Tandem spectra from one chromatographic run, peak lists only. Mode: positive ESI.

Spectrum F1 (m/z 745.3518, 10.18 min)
(709.3807, 100)
(693.3524, 10)
(226.9529, 10)
(551.2341, 8)
(710.3804, 8)
(430.1494, 7)
(535.2227, 7)
(442.8710, 7)
(476.7409, 6)
(708.0765, 6)
(339.7830, 6)
(400.2174, 6)
(706.3617, 5)
(413.2654, 5)
(566.8942, 5)
(676.8602, 5)
(218.0825, 5)
(355.2829, 5)
(464.7587, 5)
(314.8676, 5)
(347.1671, 5)
(507.2329, 5)
(180.0824, 5)
(200.9530, 5)
(366.1306, 5)
(472.9131, 5)
(536.2384, 5)
(629.3127, 5)

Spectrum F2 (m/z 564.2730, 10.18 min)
(355.1101, 100)
(444.1835, 76)
(356.1118, 51)
(445.1885, 42)
(446.1858, 33)
(357.1106, 28)
(226.9514, 18)
(447.1840, 14)
(362.9265, 13)
(562.2819, 10)
(158.9664, 10)
(561.2669, 7)
(213.0858, 5)
(406.2306, 5)
(444.0655, 5)
(358.1074, 5)
(363.9290, 5)
(318.1577, 5)
(155.9671, 4)
(141.0513, 4)

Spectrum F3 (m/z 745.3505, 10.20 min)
(709.3807, 100)
(226.9511, 12)
(158.9655, 8)
(618.3386, 7)
(413.2635, 6)
(743.3534, 6)
(710.3883, 6)
(540.8895, 4)

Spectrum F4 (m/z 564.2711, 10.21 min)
(355.1093, 100)
(357.1071, 47)
(356.1122, 38)
(445.1869, 34)
(444.1857, 33)
(446.1877, 18)
(358.1157, 10)
(362.9243, 10)
(226.9508, 10)
(561.2749, 9)
(562.2883, 7)
(447.1876, 6)
(430.9157, 6)
(158.9624, 6)
(294.9371, 5)
(561.4169, 4)
(318.1585, 4)
(355.7256, 4)

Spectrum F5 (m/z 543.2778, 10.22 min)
(339.1358, 100)
(428.2117, 30)
(340.1390, 24)
(429.2148, 12)
(318.1586, 7)
(319.1656, 5)
(543.2835, 4)

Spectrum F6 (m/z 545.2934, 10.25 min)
(339.1364, 100)
(428.2117, 37)
(340.1388, 22)
(429.2180, 13)
(543.2762, 5)
(413.1905, 5)
(430.2162, 4)

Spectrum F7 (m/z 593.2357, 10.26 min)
(444.1835, 100)
(445.1884, 34)
(226.9464, 14)
(478.3033, 14)
(456.8286, 13)
(184.8846, 13)
(446.1869, 10)
(589.3851, 10)
(321.1179, 9)
(591.3681, 9)
(451.3219, 9)
(390.7711, 9)
(493.2782, 8)
(430.9127, 8)
(490.5415, 8)
(268.2903, 7)
(320.8647, 7)
(344.7913, 7)
(381.1763, 7)
(590.4002, 7)
(591.6533, 7)
(193.1801, 7)
(447.1964, 7)
(524.8275, 7)
(242.9169, 7)
(253.8724, 7)
(414.2686, 7)
(530.5008, 7)

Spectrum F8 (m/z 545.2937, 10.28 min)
(339.1367, 100)
(428.2113, 37)
(340.1408, 36)
(429.2148, 14)
(341.1437, 4)

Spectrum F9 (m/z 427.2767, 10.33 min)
(226.9513, 100)
(424.4835, 22)
(158.9626, 15)
(425.2857, 13)
(288.9167, 13)
(359.2203, 11)
(425.4841, 9)
(220.9953, 7)
(424.7687, 6)
(425.4478, 6)
(277.1427, 6)
(302.1538, 6)
(320.1676, 6)
(394.2783, 6)
(227.2729, 5)
(397.0692, 5)
(282.1147, 5)
(140.9932, 5)
(292.9230, 5)
(358.1423, 5)
(410.3325, 5)
(424.4401, 5)
(212.1160, 5)
(294.9395, 4)
(323.3419, 4)
(359.8203, 4)
(386.1558, 4)
(227.0300, 4)

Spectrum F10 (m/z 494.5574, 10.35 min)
(226.9515, 100)
(492.5445, 31)
(362.9242, 28)
(270.3173, 25)
(158.9650, 23)
(294.9352, 22)
(388.8447, 22)
(242.2834, 18)
(310.8375, 17)
(429.0256, 17)
(456.8436, 16)
(430.9096, 15)
(492.5900, 15)
(425.1337, 15)
(438.8259, 15)
(437.3430, 14)
(378.8245, 12)
(427.2786, 12)
(448.7874, 12)
(492.4904, 12)
(456.3532, 12)
(347.6899, 11)
(379.8049, 11)
(244.2612, 11)
(288.9210, 11)
(326.8736, 11)
(383.8922, 11)
(223.2471, 11)

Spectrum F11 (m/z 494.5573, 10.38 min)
(226.9521, 100)
(492.5571, 50)
(362.9226, 39)
(357.1418, 28)
(407.8618, 26)
(453.7738, 24)
(158.9648, 24)
(446.9300, 21)
(477.3970, 19)
(492.9851, 19)
(459.3212, 18)
(358.9118, 18)
(243.3072, 17)
(252.0548, 17)
(140.9590, 17)
(271.3166, 17)
(404.8209, 17)
(447.9066, 17)
(460.2814, 16)
(491.5280, 16)
(184.8919, 16)
(447.8266, 16)
(329.1299, 15)
(483.9725, 15)
(199.0714, 15)
(475.8849, 15)
(271.9234, 15)
(413.3058, 15)

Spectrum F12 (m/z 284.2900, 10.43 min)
(272.0912, 100)
(191.1768, 75)
(165.1019, 66)
(261.8936, 66)
(185.1113, 65)
(149.1317, 55)

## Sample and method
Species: Cyanobacteria
Acquired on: maXis
Preparation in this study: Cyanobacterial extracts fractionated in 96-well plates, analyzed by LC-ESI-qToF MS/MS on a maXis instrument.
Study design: A library of chromatographic fractions from cyanobacteria collections was profiled by LC-MS/MS for molecular networking and natural product discovery. Runs are plate-well fractions plus DMSO and solvent blanks; no treatment comparison is designed.
Method: LC-ESI-qToF MS/MS, maXis
Data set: Cyanobacteria
